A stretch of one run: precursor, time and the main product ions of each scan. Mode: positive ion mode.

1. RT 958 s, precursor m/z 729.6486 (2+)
strong (>30%): 412.3569 401.3524 385.3297 384.3262 105.0698
medium (5-30%): 693.6260 666.6021 429.3865 402.3549 383.3286 355.2986 189.6554 184.0737 159.1172 145.1012 131.0854 122.0960 117.0697 95.0857
weak (<5%): 368.3005 345.9476 81.0697

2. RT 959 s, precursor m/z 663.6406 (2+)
strong (>30%): 381.3835 100.1120
medium (5-30%): 645.6269 495.2659 364.3579 292.3792 174.3493 163.2973 140.1320 125.4695 117.1386 109.1341 90.2656
weak (<5%): 271.5853 83.3300 63.6506 62.6621

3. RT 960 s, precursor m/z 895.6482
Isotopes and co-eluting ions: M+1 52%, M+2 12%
strong (>30%): 195.0361 116.9680
medium (5-30%): 510.4764 445.9274 408.4309 276.7639 208.9030 185.9558 121.0779

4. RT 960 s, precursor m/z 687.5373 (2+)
strong (>30%): 184.0733
medium (5-30%): 388.3479 387.3443 386.3380 385.3289 185.0762 106.0731 105.0698 86.0964
weak (<5%): 403.3645 384.3244 117.0698

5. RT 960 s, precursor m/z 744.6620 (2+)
strong (>30%): 401.3532 386.3408 384.3250 105.0697
medium (5-30%): 713.1833 681.5903 667.6111 663.5843 658.6427 417.3474 403.3673 400.3172 399.3365 382.3076 367.2981 355.2985 157.1013 131.0856 122.0962 120.7526 117.0697 91.9980

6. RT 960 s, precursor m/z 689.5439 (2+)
strong (>30%): 184.0734
medium (5-30%): 385.3266 359.3137 358.3096 86.0963
weak (<5%): 384.3242 185.0769 105.0699

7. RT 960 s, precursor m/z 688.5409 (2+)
strong (>30%): 358.3101 184.0731
medium (5-30%): 401.3504 384.3248 375.3358 185.0761 105.0696
weak (<5%): 388.3471 387.3404 355.2986 344.2951 272.5269 131.0850 124.9998 122.0962 117.0696 86.0965

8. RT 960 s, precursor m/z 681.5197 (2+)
strong (>30%): 645.6284 381.3834 100.1120
medium (5-30%): 364.3567 184.0730 117.1385

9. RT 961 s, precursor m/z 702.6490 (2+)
strong (>30%): 402.3556 401.3525 385.3291 384.3257 358.3100 131.0854 105.0698
medium (5-30%): 666.5980 639.5862 375.3367 368.3026 356.3006 355.2984 184.0734 159.1169 145.1008 143.0854 122.0960 117.0698
weak (<5%): 187.1483 132.0887 106.0730

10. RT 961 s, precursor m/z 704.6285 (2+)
strong (>30%): 403.3600 402.3563 386.3324 385.3288 384.3264 360.3166 359.3131 358.3114 184.0730 106.0731 105.0699
medium (5-30%): 704.6330 641.5842 401.3505 387.3359 377.3437 376.3399 375.3377 357.3048 131.0855 118.0731 117.0696

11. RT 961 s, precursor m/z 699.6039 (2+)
strong (>30%): 384.3257 184.0734 105.0701
medium (5-30%): 684.2610 417.3487 401.3534 399.3359 386.4483 382.3067 355.2995 284.4339 232.7608 167.5836 147.5629 145.1019 139.7963 131.0852 91.9912 69.0692 60.4711 53.8076

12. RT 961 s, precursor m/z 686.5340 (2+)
strong (>30%): 387.3446 386.3414 385.3295 384.3255 184.0733 105.0698
medium (5-30%): 404.3716 403.3666 402.3544 401.3517 356.3021 185.0763 145.1011 131.0856 122.0962 117.0697 106.0735 86.0963
weak (<5%): 668.6162 355.2987 187.1495 132.0891

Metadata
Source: Homo sapiens
MS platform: Thermo Q Exactive Orbitrap
Sample: time: 24 hours; strain: A549; genotype: wild type; material: lung cancer cells; method: reversed phase C30, positive mode; sample source: A549 cell line
Dataset: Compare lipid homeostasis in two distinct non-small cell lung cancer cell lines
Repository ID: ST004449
